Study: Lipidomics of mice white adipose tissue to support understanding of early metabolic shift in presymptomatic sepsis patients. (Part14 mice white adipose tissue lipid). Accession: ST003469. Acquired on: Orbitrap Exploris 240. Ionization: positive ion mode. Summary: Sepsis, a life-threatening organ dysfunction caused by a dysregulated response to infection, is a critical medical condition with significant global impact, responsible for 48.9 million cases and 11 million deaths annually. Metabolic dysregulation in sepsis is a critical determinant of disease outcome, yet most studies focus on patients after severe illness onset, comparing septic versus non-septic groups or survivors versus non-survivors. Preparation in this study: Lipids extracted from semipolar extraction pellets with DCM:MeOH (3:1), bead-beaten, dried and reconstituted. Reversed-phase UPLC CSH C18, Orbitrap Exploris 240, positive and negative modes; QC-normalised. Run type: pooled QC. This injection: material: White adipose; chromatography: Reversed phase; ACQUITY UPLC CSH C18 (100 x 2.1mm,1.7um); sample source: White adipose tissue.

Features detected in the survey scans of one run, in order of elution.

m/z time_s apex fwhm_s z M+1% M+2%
1141.208 839 2.7e6 3 - - -
445.120 839 2.5e6 6 - - -
361.026 839 2.2e6 4 - - -
1165.282 839 2.1e6 3 - - -
1041.192 839 6.2e6 3 1 83 -
963.252 839 5.8e6 3 1 91 -
1298.238 839 3.6e6 3 - - -
966.250 839 3.4e6 3 - - -
1242.173 839 3.0e6 3 - - -
1081.361 839 3.0e6 3 - - -
1388.286 839 2.7e6 4 - - -
660.556 839 2.1e6 3 - - -
360.029 839 2.0e6 6 - - -
628.195 839 1.9e6 103 - - -
1025.313 839 1.5e6 3 - - -
823.667 839 1.3e6 4 - - -
1082.375 840 7.6e6 3 1 92 72
1391.192 840 5.2e6 10 - - -
936.307 840 4.8e6 3 1 59 63
738.549 840 3.8e6 42 - - -
984.294 840 3.5e6 3 1 56 -
1280.224 840 3.1e6 2 - - -
1371.365 840 2.7e6 11 - - -
1341.336 840 2.6e6 4 - - -
1308.296 840 2.3e6 4 1 62 85
1001.288 840 2.2e6 4 - - -
1251.227 840 1.9e6 4 1 110 87
1278.220 840 1.9e6 3 - - -
1343.338 840 1.7e6 8 - - -
1328.309 840 1.4e6 6 1 51 -
1027.317 840 1.3e6 3 - - -
260.338 840 1.3e6 3 - - -
1324.322 841 8.1e6 6 1 72 47
1322.324 841 6.3e6 5 - - -
564.644 841 2.3e6 4 - - -
624.557 841 2.1e6 4 - - -
1340.337 841 1.9e6 6 - - -
1390.290 841 6.9e5 11 - - -
709.515 841 6.8e5 6 - - -
966.316 842 3.9e6 5 1 86 79
1159.367 842 1.6e6 3 - - -
1283.304 842 1.6e6 5 - - -
924.271 842 1.5e6 18 - - -
1158.365 842 1.4e6 3 - - -
802.286 842 9.1e5 4 - - -
730.598 843 5.2e6 3 1 57 -
1202.226 843 2.3e6 3 1 99 -
1281.312 843 1.8e6 5 - - -
1039.250 843 1.7e6 5 - - -
949.199 843 1.6e6 3 1 77 78
1079.231 843 1.5e6 3 - - -
1177.037 843 1.5e6 3 - - -
1177.385 843 1.5e6 3 1 102 -
735.554 843 1.4e6 3 - - -
1289.271 843 1.2e6 10 - - -
786.661 843 1.1e6 3 - - -
1248.289 843 8.8e5 3 - - -
818.277 843 5.9e5 8 - - -
1207.299 843 5.9e6 4 - - -
1117.340 843 5.1e6 7 1 82 50
1372.361 843 2.8e6 11 1 74 -
1080.241 843 2.6e6 5 - - -
1095.217 843 2.3e6 5 1 99 99
1198.141 843 2.1e6 7 1 103 80
1370.363 843 2.0e6 8 - - -
1197.139 843 1.7e6 6 - - -
1345.241 843 1.3e6 8 1 101 -
876.267 843 1.1e6 3 - - -
877.268 843 1.1e6 3 - - -
878.266 843 1.1e6 3 - - -
787.666 843 9.5e5 3 - - -
1446.161 843 8.5e5 7 1 109 -
1449.159 843 7.5e5 10 - - -
1043.249 843 7.3e5 3 - - -
1102.318 844 4.5e6 5 1 82 84
1081.234 844 3.3e6 5 1 61 42
1159.185 844 2.3e6 3 1 104 110
666.687 844 1.9e6 4 1 42 -
850.251 844 1.3e6 13 - - -
704.213 844 1.2e6 10 1 39 -
831.696 844 9.3e5 3 - - -
1482.241 844 8.4e5 8 - - -
1401.242 844 7.1e5 5 - - -
776.653 844 6.8e5 6 - - -
986.237 844 6.2e5 5 - - -
702.214 844 2.0e6 123 - - -
593.598 844 1.7e6 4 1 39 -
776.232 844 1.6e6 101 - - -
1139.173 844 1.1e6 6 - - -
654.567 844 1.0e6 5 - - -
389.397 844 7.1e5 10 - - -
1250.292 844 6.4e5 4 - - -
1464.211 844 5.8e5 8 - - -
966.226 845 4.9e6 4 1 92 93
1228.301 845 2.4e6 3 - - -
1476.244 845 2.2e6 10 - - -
652.588 845 1.3e6 3 1 44 -
1132.277 845 9.9e5 10 1 96 -
685.436 845 7.4e5 10 - - -
684.203 845 6.1e5 9 - - -
925.272 846 1.4e6 13 - - -
1027.281 846 1.3e6 3 1 97 -
1026.284 846 1.3e6 3 - - -
1344.243 846 1.0e6 9 - - -
641.512 846 8.4e5 3 - - -
1414.222 846 7.0e5 6 - - -
1474.341 846 6.6e5 7 - - -
636.557 846 2.3e6 3 1 48 -
708.512 846 1.6e6 10 - - -
652.624 846 1.1e6 3 - - -
1166.282 846 1.0e6 5 - - -
665.461 846 7.6e5 10 - - -
1428.239 846 7.5e5 10 - - -
760.645 847 3.5e6 4 1 53 -
666.636 847 2.6e6 5 1 49 -
1143.268 847 1.6e6 3 - - -
1140.206 847 1.5e6 6 - - -
1101.218 847 1.3e6 5 1 66 -
1142.265 847 1.3e6 4 - - -
1156.183 847 1.2e6 5 1 90 55
1137.172 847 1.0e6 6 1 114 -
1155.184 847 7.7e5 5 - - -
753.543 848 6.2e6 4 1 55 17
1158.289 848 6.0e6 4 1 115 -
1252.225 848 4.3e6 5 1 74 49
774.661 848 3.7e6 4 1 52 -
1250.223 848 3.3e6 5 1 97 -
1141.208 848 2.0e6 5 - - -
1299.348 848 1.8e6 5 1 65 -
1011.253 848 1.7e6 3 1 67 52
1010.252 848 1.5e6 5 - - -
1139.251 848 1.5e6 5 - - -
1307.292 848 1.5e6 3 - - -
1118.366 848 1.4e6 3 - - -
681.484 848 1.3e6 11 - - -
1118.082 848 1.1e6 3 - - -
1100.217 848 1.0e6 8 - - -
1009.167 848 8.1e5 3 - - -
1306.292 848 7.8e5 8 - - -
1452.151 848 7.3e5 3 - - -
1473.341 848 7.0e5 7 - - -
1475.341 848 6.3e5 5 - - -
610.185 848 6.2e5 8 - - -
238.099 848 5.9e5 10 - - -
1190.310 848 6.7e6 5 1 106 -
1263.356 848 5.5e6 3 1 105 73
1262.356 848 4.0e6 3 - - -
982.252 848 3.5e6 4 1 81 78
1354.251 848 1.7e6 7 1 133 -
1052.372 848 1.7e6 3 - - -
1371.272 848 1.6e6 8 - - -
722.528 848 1.5e6 11 1 73 -
1039.356 848 1.2e6 3 - - -
1038.355 848 1.1e6 4 - - -
1461.212 848 6.9e5 6 1 132 -
646.613 849 7.5e6 4 1 46 14
686.606 849 6.6e6 4 1 50 14
1053.373 849 2.1e6 3 1 90 49
1024.340 849 2.0e6 3 1 94 99
737.713 849 1.3e6 3 1 66 -
630.194 849 9.4e5 11 - - -
1204.237 850 7.9e6 3 1 101 -
1100.304 850 1.3e6 4 1 90 99
1349.154 850 8.0e5 5 1 59 -
1359.257 850 7.7e5 5 - - -
1220.256 850 6.3e6 3 - - -
1218.256 850 5.7e6 4 - - -
1183.418 850 2.9e6 3 1 87 59
1203.227 850 2.7e6 3 - - -
1182.415 850 2.4e6 3 - - -
1327.317 850 2.3e6 14 - - -
1480.242 850 2.1e6 10 1 63 -
1202.227 850 2.0e6 3 - - -
1273.256 850 2.0e6 4 1 31 -
638.608 850 1.6e6 3 - - -
1161.184 850 1.4e6 4 - - -
1252.328 850 1.1e6 3 1 90 81
736.645 850 1.1e6 3 - - -
1236.370 850 1.0e6 3 - - -
680.583 851 7.4e6 3 1 48 -
1281.370 851 6.8e6 3 1 103 93
1323.323 851 6.0e6 14 - - -
888.303 851 3.9e6 3 1 81 68
770.258 851 2.4e6 3 1 78 66
1342.336 851 2.3e6 5 - - -
1190.376 851 1.9e6 5 - - -
685.538 851 1.8e6 3 - - -
1310.299 851 1.6e6 6 - - -
1143.180 851 1.5e6 3 - - -
1268.344 851 1.4e6 16 1 52 -
758.630 851 1.1e6 5 - - -
892.301 851 1.1e6 3 - - -
1313.299 851 9.0e5 10 - - -
750.559 851 8.0e5 9 - - -
1285.360 852 2.0e6 8 - - -
1444.378 852 1.8e6 3 1 111 -
758.258 852 2.8e6 4 - - -
706.598 852 2.8e6 6 - - -
777.233 852 1.5e6 37 - - -
760.259 852 1.4e6 5 - - -
